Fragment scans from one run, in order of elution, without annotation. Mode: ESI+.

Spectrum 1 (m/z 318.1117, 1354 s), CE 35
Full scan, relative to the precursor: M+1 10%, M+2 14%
<mass>313.106 290.090 295.096 248.044 254.033 288.075 270.064 272.044 230.033 272.080</mass>
<height>100 79 67 43 25 20 18 16 14 14</height>

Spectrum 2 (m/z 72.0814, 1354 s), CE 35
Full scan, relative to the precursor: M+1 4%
<mass>72.081 55.055 57.058</mass>
<height>100 15 6</height>

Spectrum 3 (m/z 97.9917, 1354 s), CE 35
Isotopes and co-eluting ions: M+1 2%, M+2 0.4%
<mass>56.966</mass>
<height>100</height>

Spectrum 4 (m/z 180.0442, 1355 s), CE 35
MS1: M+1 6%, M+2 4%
<mass>134.013 116.002 56.966 152.023 97.992 157.029 174.992 174.984 156.981 153.009</mass>
<height>100 41 25 22 20 10 7 6 6 5</height>

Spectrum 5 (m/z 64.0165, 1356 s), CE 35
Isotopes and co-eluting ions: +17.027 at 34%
<mass>61.396</mass>
<height>100</height>

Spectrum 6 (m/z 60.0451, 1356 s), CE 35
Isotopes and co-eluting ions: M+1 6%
<mass>60.045 60.082</mass>
<height>100 1</height>

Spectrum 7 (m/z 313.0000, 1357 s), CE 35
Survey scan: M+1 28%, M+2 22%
<mass>91.055 176.025 286.907 304.917 158.015 149.023 153.010 289.941 134.999 220.941</mass>
<height>100 87 72 62 48 31 30 29 28 27</height>

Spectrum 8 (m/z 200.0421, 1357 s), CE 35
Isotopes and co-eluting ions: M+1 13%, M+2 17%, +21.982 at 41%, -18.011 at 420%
<mass>177.026 159.016 194.987 136.000 176.981 150.976 154.010 132.966 152.974 113.108</mass>
<height>100 70 60 59 58 55 48 43 34 23</height>

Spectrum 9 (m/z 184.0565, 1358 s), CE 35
<mass>156.008 137.997 161.041 179.024 117.051 155.007 135.061 118.035 136.046 161.013</mass>
<height>100 84 69 47 46 40 39 34 28 27</height>

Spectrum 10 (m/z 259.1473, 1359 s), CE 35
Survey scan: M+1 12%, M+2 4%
<mass>235.992 212.989 212.976 218.884 236.005 209.968 230.933 248.943 194.978 212.963</mass>
<height>100 96 93 67 48 34 29 23 20 19</height>

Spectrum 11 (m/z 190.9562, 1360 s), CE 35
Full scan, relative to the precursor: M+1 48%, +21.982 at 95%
<mass>190.956 117.075 167.146 56.892</mass>
<height>100 7 4 4</height>

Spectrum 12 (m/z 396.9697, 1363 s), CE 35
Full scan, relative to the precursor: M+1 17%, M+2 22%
<mass>370.898 192.990 211.000 226.982 216.005 280.903 326.887 151.097 61.910 77.072</mass>
<height>100 95 72 66 66 57 54 45 45 40</height>

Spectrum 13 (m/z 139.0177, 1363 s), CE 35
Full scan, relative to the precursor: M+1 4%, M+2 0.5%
<mass>56.966 116.002 134.013 97.992 61.012 70.079 74.907</mass>
<height>100 28 17 15 7 7 7</height>

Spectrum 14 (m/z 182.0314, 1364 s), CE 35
<mass>154.010 136.000 135.992 177.026 117.981 159.016 99.971 153.009 159.061 134.999</mass>
<height>100 77 69 47 36 30 24 19 19 17</height>

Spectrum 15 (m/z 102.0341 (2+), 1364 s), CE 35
<mass>60.958 97.008 79.018 56.966 88.024 74.097 120.024 67.511 74.061 58.066</mass>
<height>100 100 48 41 38 23 20 18 17 10</height>

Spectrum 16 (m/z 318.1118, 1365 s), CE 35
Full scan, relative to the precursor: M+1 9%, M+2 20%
<mass>313.106 295.096 290.090 248.044 254.033 288.075 272.079 270.064 272.044 230.033</mass>
<height>100 76 71 41 23 18 16 16 15 13</height>

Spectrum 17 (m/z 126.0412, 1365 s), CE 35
<mass>102.022 121.015 120.033 103.026 121.036 101.025 119.036 120.015 85.051 100.025</mass>
<height>100 82 75 67 62 57 52 22 22 16</height>

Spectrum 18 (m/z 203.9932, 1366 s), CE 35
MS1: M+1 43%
<mass>154.998 178.014 173.009 180.909 160.004 198.919 198.992 196.025 180.977 136.950</mass>
<height>100 78 27 14 9 9 6 5 4 4</height>

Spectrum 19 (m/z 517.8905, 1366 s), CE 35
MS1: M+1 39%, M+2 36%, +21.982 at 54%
<mass>216.271 467.269 72.902 372.848 76.106 325.901 266.957 241.002 292.949 202.849</mass>
<height>100 21 21 21 21 20 20 19 19 19</height>

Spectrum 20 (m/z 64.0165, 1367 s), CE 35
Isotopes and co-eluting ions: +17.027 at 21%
<mass>61.690</mass>
<height>100</height>

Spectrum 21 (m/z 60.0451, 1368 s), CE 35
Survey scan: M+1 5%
<mass>60.045 60.081</mass>
<height>100 1</height>

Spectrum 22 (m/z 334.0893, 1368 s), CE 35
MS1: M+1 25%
<mass>288.057 306.068 216.165 286.042 270.048 304.052 311.073 310.914 216.985 246.011</mass>
<height>100 63 29 10 9 8 8 7 6 5</height>

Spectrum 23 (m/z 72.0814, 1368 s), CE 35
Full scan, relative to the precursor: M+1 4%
<mass>72.081 55.055 57.058 56.050</mass>
<height>100 18 6 1</height>

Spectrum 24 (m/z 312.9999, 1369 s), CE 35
<mass>176.025 158.015 304.917 286.907 91.055 289.940 134.999 217.956 153.010 199.042</mass>
<height>100 79 78 73 49 48 46 40 36 30</height>

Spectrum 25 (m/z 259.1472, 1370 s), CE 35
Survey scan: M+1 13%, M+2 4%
<mass>212.989 212.976 235.992 218.891 236.005 209.968 230.933 254.016 212.923 201.080</mass>
<height>100 74 68 59 55 30 23 21 16 16</height>

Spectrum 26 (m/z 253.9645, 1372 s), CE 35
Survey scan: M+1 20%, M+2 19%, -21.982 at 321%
<mass>212.938 230.949 248.947 253.965 220.770 220.781 208.968 203.807 58.957 114.138</mass>
<height>100 83 34 7 6 5 3 3 3 3</height>

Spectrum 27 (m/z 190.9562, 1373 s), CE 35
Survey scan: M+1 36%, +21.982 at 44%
<mass>190.956 72.356 94.447 65.477 123.650 69.802 120.887 52.717 57.325 69.487</mass>
<height>100 3 3 3 3 3 3 3 3 3</height>

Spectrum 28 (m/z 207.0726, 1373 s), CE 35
<mass>143.030 198.971 161.041 118.035 100.025 188.924 179.006 67.008 135.036 78.873</mass>
<height>100 30 26 25 20 18 18 17 17 17</height>

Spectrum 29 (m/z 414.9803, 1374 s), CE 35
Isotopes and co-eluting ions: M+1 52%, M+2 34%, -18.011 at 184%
<mass>251.980 344.883 274.961 175.183 378.179 226.981 264.052 111.955 201.071 187.823</mass>
<height>100 93 90 65 56 56 52 49 47 46</height>

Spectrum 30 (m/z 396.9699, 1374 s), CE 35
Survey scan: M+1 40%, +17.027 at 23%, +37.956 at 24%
<mass>214.272 214.258 192.989 326.886 239.021 216.005 211.000 234.016 370.898 280.902</mass>
<height>100 64 44 34 31 30 29 28 27 16</height>

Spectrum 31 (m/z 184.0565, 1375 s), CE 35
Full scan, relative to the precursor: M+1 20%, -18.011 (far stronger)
<mass>156.008 137.997 161.041 117.051 179.024 135.062 155.007 179.051 118.035 143.030</mass>
<height>100 72 72 58 49 44 42 36 36 34</height>

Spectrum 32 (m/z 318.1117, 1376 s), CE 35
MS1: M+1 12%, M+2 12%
<mass>313.106 290.090 295.096 248.044 254.033 272.080 270.064 288.075 272.043 230.033</mass>
<height>100 84 77 38 20 19 17 15 15 13</height>

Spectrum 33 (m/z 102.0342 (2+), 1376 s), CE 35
<mass>97.008 60.958 79.018 56.966 74.097 120.024 88.024 74.061 67.511 78.998</mass>
<height>100 91 36 35 22 21 21 15 12 11</height>

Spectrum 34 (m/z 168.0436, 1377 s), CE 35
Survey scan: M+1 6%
<mass>145.028 102.022 120.033 163.038 122.012 140.022 84.012 168.044 163.020 104.002</mass>
<height>100 78 60 30 29 17 10 9 4 3</height>

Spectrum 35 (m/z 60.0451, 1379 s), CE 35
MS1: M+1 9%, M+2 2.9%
<mass>60.045 60.082</mass>
<height>100 1</height>

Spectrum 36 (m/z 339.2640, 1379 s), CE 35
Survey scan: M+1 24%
<mass>266.958 304.917 276.195 286.906 312.907 290.937 289.940 282.934 161.096 234.185</mass>
<height>100 84 75 55 51 51 49 48 44 32</height>

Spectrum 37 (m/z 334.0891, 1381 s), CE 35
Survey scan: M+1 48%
<mass>288.057 306.068 311.073 286.042 304.053 270.046 284.924 329.083 310.915 209.122</mass>
<height>100 73 15 10 7 6 5 5 5 4</height>

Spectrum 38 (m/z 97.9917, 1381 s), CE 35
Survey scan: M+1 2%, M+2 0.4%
<mass>56.966</mass>
<height>100</height>

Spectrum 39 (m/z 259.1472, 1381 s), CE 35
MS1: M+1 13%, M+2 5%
<mass>212.988 212.976 218.893 236.005 235.992 209.968 253.969 218.881 254.014 230.934</mass>
<height>100 76 55 49 45 41 32 31 28 24</height>

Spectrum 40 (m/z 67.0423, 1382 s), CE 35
<mass>60.092 57.523 63.777</mass>
<height>100 100 96</height>

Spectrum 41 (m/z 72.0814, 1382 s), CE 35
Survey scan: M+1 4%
<mass>72.081 55.055 57.058 56.050</mass>
<height>100 19 7 1</height>

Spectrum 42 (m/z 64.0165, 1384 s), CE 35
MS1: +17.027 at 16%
<mass>56.971 61.511 50.283</mass>
<height>100 99 99</height>

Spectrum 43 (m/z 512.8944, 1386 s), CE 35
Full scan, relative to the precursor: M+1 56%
<mass>282.935 107.995 398.886 252.766 401.348 330.235 419.709 114.936 336.773 68.991</mass>
<height>100 69 62 62 61 61 60 59 58 57</height>

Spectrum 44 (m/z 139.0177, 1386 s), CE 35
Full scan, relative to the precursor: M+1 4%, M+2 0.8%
<mass>56.966 116.002 97.992 134.013 86.106 134.903 100.974</mass>
<height>100 37 27 27 13 11 11</height>

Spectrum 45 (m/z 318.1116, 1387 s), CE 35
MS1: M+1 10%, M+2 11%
<mass>313.106 290.090 295.096 248.044 254.033 270.064 288.075 272.080 230.033 272.044</mass>
<height>100 75 70 39 25 19 18 16 14 13</height>

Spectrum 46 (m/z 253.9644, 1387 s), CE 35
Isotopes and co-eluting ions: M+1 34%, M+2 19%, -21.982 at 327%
<mass>212.938 230.949 248.946 253.965 80.929 148.114 238.111 53.995 151.858 152.950</mass>
<height>100 99 51 8 3 3 3 3 3 3</height>

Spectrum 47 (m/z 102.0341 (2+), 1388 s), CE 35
<mass>60.958 97.008 79.019 56.966 120.024 88.024 74.097 67.511 74.061 58.066</mass>
<height>100 83 44 31 23 19 19 15 11 9</height>

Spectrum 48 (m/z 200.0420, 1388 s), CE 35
<mass>177.026 154.010 136.000 150.976 159.016 194.987 132.966 176.980 135.992 176.951</mass>
<height>100 65 53 51 51 41 33 23 17 17</height>

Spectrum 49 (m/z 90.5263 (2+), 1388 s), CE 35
<mass>72.081 56.966 67.511 73.085 76.516 88.024 79.019 70.066 55.055 107.098</mass>
<height>100 23 10 9 7 6 6 6 5 4</height>

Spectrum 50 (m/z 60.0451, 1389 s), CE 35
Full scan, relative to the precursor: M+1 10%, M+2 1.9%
<mass>60.045 60.082</mass>
<height>100 1</height>

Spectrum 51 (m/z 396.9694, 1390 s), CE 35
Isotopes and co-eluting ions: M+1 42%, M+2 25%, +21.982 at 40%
<mass>192.989 370.898 216.005 211.000 234.016 326.886 239.021 226.975 279.730 378.146</mass>
<height>100 88 85 73 59 51 49 37 35 34</height>

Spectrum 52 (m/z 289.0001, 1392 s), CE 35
<mass>211.000 147.014 97.882 195.988 160.204</mass>
<height>100 91 84 77 75</height>

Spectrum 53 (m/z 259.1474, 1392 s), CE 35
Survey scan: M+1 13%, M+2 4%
<mass>212.988 212.976 209.968 236.004 235.992 218.899 253.979 218.887 194.978 192.002</mass>
<height>100 77 61 46 42 36 31 30 27 22</height>

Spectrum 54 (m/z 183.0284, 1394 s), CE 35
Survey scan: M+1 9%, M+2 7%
<mass>155.007 136.996 178.023 160.012 154.010 153.010 118.986 136.000 160.062 134.999</mass>
<height>100 79 46 27 5 4 4 4 3 3</height>

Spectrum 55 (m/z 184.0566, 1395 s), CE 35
<mass>161.041 156.008 137.997 117.051 135.061 118.035 136.045 179.024 179.051 161.013</mass>
<height>100 91 86 70 55 53 46 45 36 36</height>

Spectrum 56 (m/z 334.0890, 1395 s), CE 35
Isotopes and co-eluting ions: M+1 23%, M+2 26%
<mass>288.057 306.068 286.043 311.073 270.047 216.985 329.084 310.915 304.053 133.985</mass>
<height>100 64 10 8 8 6 6 6 4 4</height>

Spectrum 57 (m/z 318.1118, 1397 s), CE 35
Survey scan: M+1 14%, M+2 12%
<mass>313.106 290.090 295.096 248.044 254.033 270.064 230.033 272.081 288.075 272.044</mass>
<height>100 83 71 50 27 23 16 16 15 14</height>

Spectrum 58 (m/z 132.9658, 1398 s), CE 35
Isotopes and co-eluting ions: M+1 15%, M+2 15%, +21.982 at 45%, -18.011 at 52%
<mass>72.081 88.022 89.108 74.092</mass>
<height>100 20 17 16</height>

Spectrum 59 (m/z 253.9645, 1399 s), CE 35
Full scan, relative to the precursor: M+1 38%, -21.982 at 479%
<mass>212.938 230.949 248.947 215.108 253.964 215.098 58.905 69.901 59.016 170.074</mass>
<height>100 93 47 35 8 5 4 3 3 3</height>

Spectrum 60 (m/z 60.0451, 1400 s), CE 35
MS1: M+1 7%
<mass>60.045 60.081</mass>
<height>100 1</height>

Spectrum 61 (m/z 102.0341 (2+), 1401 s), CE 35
<mass>60.958 97.008 79.018 56.966 88.024 120.024 74.097 74.061 67.511 120.033</mass>
<height>100 90 42 32 27 18 17 16 10 10</height>

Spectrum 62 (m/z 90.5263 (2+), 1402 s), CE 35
<mass>72.081 56.966 76.516 67.510 79.018 88.024 70.066 73.085 58.505 67.972</mass>
<height>100 35 18 13 10 10 8 7 5 4</height>

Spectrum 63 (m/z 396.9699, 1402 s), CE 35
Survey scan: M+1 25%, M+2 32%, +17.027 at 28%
<mass>214.258 326.885 216.006 192.989 302.000 234.016 370.899 211.000 212.041 176.824</mass>
<height>100 21 17 16 15 14 12 11 9 8</height>

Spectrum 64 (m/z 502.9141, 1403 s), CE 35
<mass>251.981 311.388 53.068 63.955 221.119 197.860 66.015 73.889</mass>
<height>100 50 43 41 41 39 39 36</height>

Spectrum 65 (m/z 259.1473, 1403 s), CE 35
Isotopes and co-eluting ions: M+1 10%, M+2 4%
<mass>218.901 212.976 212.988 236.004 235.992 209.968 180.881 72.990 97.871</mass>
<height>100 95 90 56 52 42 23 22 21</height>

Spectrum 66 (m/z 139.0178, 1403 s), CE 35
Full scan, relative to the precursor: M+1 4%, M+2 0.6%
<mass>56.966 97.992 134.012 116.002 127.110 62.945 121.943</mass>
<height>100 48 41 36 12 10 9</height>

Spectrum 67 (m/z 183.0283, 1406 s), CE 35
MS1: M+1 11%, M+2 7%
<mass>155.007 136.996 178.023 160.012 154.010 135.992 136.000 118.986 153.009 142.051</mass>
<height>100 77 43 31 4 4 4 3 3 3</height>

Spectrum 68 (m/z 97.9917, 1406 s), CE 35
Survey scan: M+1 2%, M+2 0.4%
<mass>56.966</mass>
<height>100</height>

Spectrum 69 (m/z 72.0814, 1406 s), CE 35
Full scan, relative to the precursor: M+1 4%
<mass>72.081 55.055 57.058 56.050</mass>
<height>100 19 7 1</height>

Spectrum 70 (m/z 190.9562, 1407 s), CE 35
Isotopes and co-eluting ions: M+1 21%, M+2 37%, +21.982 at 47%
<mass>190.956 172.946 154.936 94.124 50.995 175.095</mass>
<height>100 3 3 2 2 2</height>

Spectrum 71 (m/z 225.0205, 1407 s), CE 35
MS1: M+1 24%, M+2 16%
<mass>176.025 158.015 153.009 134.999 199.041 181.031 217.854 179.006 116.989 208.181</mass>
<height>100 77 74 66 9 8 8 8 5 4</height>

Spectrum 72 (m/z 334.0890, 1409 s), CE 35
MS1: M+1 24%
<mass>288.057 306.068 311.073 286.042 304.053 234.995 270.047 329.085 246.010 93.974</mass>
<height>100 63 10 9 7 5 4 4 4 4</height>

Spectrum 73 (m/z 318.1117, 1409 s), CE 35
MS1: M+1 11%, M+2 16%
<mass>313.106 290.090 295.096 248.044 214.185 254.033 270.065 288.075 272.080 272.043</mass>
<height>100 72 70 39 28 23 19 17 15 12</height>

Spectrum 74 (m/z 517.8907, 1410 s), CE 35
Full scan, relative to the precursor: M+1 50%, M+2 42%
<mass>218.222 218.209 266.959 213.016 79.052 217.001 388.912 236.741</mass>
<height>100 58 49 37 33 32 29 28</height>

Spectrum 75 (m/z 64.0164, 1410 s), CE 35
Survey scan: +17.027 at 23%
<mass>62.215 51.395 50.246 51.011</mass>
<height>100 91 90 84</height>

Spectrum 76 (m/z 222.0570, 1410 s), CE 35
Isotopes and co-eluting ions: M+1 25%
<mass>176.025 199.042 195.941 158.015 194.036 198.971 178.014 175.992 180.960 134.999</mass>
<height>100 23 12 9 8 7 6 4 3 3</height>

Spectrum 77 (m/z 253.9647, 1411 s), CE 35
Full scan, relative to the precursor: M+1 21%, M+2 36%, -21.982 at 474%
<mass>230.949 212.938 248.947 214.904 253.964 96.074 220.238 181.862 74.033</mass>
<height>100 91 42 38 6 4 3 3 3</height>

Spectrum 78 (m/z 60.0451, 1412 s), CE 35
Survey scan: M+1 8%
<mass>60.045 60.082</mass>
<height>100 1</height>

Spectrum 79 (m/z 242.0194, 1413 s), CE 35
<mass>195.988 213.998 218.966 219.004 151.977 237.014 194.987 213.989 174.994 212.998</mass>
<height>100 92 51 44 28 28 24 24 16 16</height>

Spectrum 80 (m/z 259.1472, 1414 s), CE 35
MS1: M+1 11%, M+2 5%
<mass>212.989 209.968 235.992 221.116 212.977 236.005 191.957 254.014 173.992 253.236</mass>
<height>100 88 87 73 71 68 34 33 32 29</height>

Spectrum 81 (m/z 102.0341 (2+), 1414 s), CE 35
<mass>60.958 97.008 79.018 88.024 56.966 74.097 120.024 67.511 74.061 58.066</mass>
<height>100 93 36 28 25 15 14 14 13 12</height>

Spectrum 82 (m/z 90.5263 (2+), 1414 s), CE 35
<mass>72.081 56.966 76.516 67.511 79.018 88.024 73.085 85.521 70.066 55.055</mass>
<height>100 42 21 14 12 11 8 6 6 4</height>

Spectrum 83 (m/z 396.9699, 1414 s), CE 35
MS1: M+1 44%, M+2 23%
<mass>218.082 326.887 216.005 81.070 192.989 370.898 117.043 280.902 246.042 55.075</mass>
<height>100 68 56 44 44 37 24 23 22 21</height>

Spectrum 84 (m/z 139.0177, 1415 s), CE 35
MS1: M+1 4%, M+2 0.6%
<mass>56.966 116.002 97.992 134.012 82.951</mass>
<height>100 47 46 46 14</height>

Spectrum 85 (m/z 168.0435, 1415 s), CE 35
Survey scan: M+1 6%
<mass>145.028 102.022 120.033 163.038 122.012 140.022 168.044 84.012 100.025 101.026</mass>
<height>100 77 63 35 30 14 6 6 4 3</height>

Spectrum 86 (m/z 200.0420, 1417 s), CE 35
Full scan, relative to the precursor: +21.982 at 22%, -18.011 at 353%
<mass>177.026 159.016 150.976 154.010 136.000 194.987 132.966 176.980 135.992 99.971</mass>
<height>100 57 56 53 40 27 27 24 22 14</height>

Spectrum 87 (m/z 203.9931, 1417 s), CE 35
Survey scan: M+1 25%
<mass>154.998 178.014 173.009 180.909 198.920 136.988 160.004 198.988 180.992 136.950</mass>
<height>100 56 29 14 10 7 6 5 5 5</height>

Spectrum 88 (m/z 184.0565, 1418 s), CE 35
<mass>161.041 156.008 137.997 117.051 135.061 118.035 179.024 136.046 143.030 179.051</mass>
<height>100 83 74 62 59 44 42 39 34 33</height>

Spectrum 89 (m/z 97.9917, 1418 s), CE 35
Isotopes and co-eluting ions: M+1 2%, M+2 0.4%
<mass>56.966</mass>
<height>100</height>

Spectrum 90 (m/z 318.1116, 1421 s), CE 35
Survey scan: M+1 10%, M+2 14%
<mass>313.106 290.090 295.096 248.044 254.033 270.064 272.080 288.075 272.044 216.795</mass>
<height>100 81 72 44 27 21 16 16 16 14</height>

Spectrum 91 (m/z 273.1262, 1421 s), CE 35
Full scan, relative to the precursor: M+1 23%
<mass>208.968 267.958 264.924 226.989 206.934 168.087 140.830 243.266 95.857 131.851</mass>
<height>100 95 91 88 86 71 70 70 66 63</height>

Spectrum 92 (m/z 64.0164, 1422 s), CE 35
<mass>56.801 50.765 50.081</mass>
<height>100 92 87</height>

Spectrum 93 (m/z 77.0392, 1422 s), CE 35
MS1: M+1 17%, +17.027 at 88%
<mass>51.024 77.039 50.016 53.039 75.369 66.444 65.975</mass>
<height>100 86 29 10 7 7 7</height>

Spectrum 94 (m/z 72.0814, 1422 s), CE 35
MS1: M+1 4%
<mass>72.081 55.055 57.058 56.050</mass>
<height>100 18 6 1</height>

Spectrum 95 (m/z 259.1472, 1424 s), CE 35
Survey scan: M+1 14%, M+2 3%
<mass>212.976 235.992 212.989 236.004 209.968 226.971 70.007 204.185 224.928 69.916</mass>
<height>100 86 71 63 52 29 28 27 26 25</height>

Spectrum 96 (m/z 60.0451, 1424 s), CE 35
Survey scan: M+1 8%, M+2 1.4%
<mass>60.045 60.081</mass>
<height>100 1</height>

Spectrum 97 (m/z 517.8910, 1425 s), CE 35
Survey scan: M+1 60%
<mass>382.091 248.187 182.978 444.083 376.093 79.102 61.066</mass>
<height>100 91 91 90 90 73 71</height>

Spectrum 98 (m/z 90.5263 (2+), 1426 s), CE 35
<mass>72.081 56.966 67.511 76.516 79.019 88.024 73.085 70.066 58.505 85.521</mass>
<height>100 50 20 18 14 9 7 6 4 4</height>

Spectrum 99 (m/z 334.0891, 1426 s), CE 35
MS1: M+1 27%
<mass>288.057 306.068 214.892 214.878 286.041 311.073 304.051 246.011 270.047 159.106</mass>
<height>100 73 23 15 11 8 8 6 4 4</height>

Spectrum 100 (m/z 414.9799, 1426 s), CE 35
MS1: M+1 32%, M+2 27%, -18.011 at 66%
<mass>344.884 251.981 362.897 234.016 343.142 388.872 395.858 216.006 256.827 310.338</mass>
<height>100 93 66 60 52 51 50 49 47 47</height>

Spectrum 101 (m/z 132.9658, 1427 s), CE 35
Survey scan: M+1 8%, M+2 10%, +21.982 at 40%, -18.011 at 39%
<mass>72.081 132.966 102.882 88.022 115.915 78.996 63.961</mass>
<height>100 59 50 47 44 44 40</height>

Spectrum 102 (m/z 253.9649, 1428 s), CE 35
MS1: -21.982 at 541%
<mass>230.949 212.938 248.947 253.965 130.121 110.973 144.834 139.929</mass>
<height>100 94 43 9 3 3 3 3</height>

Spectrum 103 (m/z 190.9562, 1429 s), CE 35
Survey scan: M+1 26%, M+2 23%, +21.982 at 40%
<mass>190.956 178.913 76.101</mass>
<height>100 2 2</height>

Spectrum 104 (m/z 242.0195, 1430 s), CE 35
<mass>213.998 195.988 218.966 218.801 219.003 237.014 213.988 212.998 151.977 194.987</mass>
<height>100 96 56 50 40 38 23 22 17 16</height>

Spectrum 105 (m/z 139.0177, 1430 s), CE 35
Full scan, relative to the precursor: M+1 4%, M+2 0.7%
<mass>56.966 97.992 134.012 116.002 77.989 76.029</mass>
<height>100 56 52 47 14 13</height>

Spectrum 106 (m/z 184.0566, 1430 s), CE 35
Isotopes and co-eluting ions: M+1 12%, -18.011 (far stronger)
<mass>161.041 156.008 137.997 117.051 135.061 118.035 179.024 136.045 179.051 155.007</mass>
<height>100 81 64 62 58 45 40 39 37 33</height>

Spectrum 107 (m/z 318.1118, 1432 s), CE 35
<mass>313.106 290.090 295.096 248.044 254.033 270.064 288.074 272.043 272.080 230.033</mass>
<height>100 86 82 41 26 23 17 13 13 11</height>

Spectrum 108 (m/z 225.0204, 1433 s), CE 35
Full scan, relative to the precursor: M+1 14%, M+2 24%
<mass>176.025 158.015 153.009 134.999 199.042 216.873 96.081 179.005 181.031 116.988</mass>
<height>100 72 68 63 11 9 6 5 5 4</height>

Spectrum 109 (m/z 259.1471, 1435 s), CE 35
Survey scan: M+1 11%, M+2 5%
<mass>235.992 212.976 212.989 236.005 209.968 210.903 93.949 124.870</mass>
<height>100 88 74 53 52 31 31 29</height>

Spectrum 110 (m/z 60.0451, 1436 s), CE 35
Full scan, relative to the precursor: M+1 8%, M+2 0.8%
<mass>60.045</mass>
<height>100</height>

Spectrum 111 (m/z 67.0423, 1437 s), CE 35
<mass>67.030 67.055 66.713</mass>
<height>100 83 65</height>

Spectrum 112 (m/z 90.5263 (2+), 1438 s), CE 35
<mass>72.081 56.966 76.516 67.511 79.018 88.024 73.085 70.066 85.521 72.045</mass>
<height>100 49 21 20 17 9 8 5 5 5</height>

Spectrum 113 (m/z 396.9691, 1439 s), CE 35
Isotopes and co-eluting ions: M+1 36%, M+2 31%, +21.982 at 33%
<mass>192.990 326.886 216.005 211.000 370.897 239.733 164.976 270.183 98.043 201.927</mass>
<height>100 74 59 59 59 46 42 41 41 40</height>

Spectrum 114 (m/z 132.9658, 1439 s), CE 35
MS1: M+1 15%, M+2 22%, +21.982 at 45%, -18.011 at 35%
<mass>72.081 88.022 132.966 73.067 62.071 62.073 70.025 73.011</mass>
<height>100 67 58 41 40 39 38 34</height>

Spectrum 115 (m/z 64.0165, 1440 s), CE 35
<mass>54.897 57.339 58.815 55.216 51.919 50.886 53.663 55.297</mass>
<height>100 99 98 96 95 94 93 92</height>

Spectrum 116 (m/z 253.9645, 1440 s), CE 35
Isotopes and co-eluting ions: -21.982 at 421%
<mass>230.949 212.938 248.947 253.964 73.000 158.869 106.963 70.012</mass>
<height>100 98 45 12 5 4 4 3</height>

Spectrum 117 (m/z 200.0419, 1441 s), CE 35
<mass>177.026 150.976 136.000 154.010 159.016 194.986 132.966 176.980 168.987 135.992</mass>
<height>100 74 65 56 47 39 33 26 25 20</height>

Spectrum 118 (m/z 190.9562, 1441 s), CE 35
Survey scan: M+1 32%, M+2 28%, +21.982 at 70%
<mass>190.956 64.062 124.088 89.896 71.084</mass>
<height>100 2 2 2 2</height>

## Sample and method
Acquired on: Q Exactive
This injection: setting: Puget Sound seawater, 8 m depth, summer; latitude and longitude as deposited: 48.15 N, 123.01 W; time: 24 hours; dose: 90 nM; method: HILIC positive mode DDA; material: marine particulate matter on filter; treatment: 13C7,15N-labelled homarine
Data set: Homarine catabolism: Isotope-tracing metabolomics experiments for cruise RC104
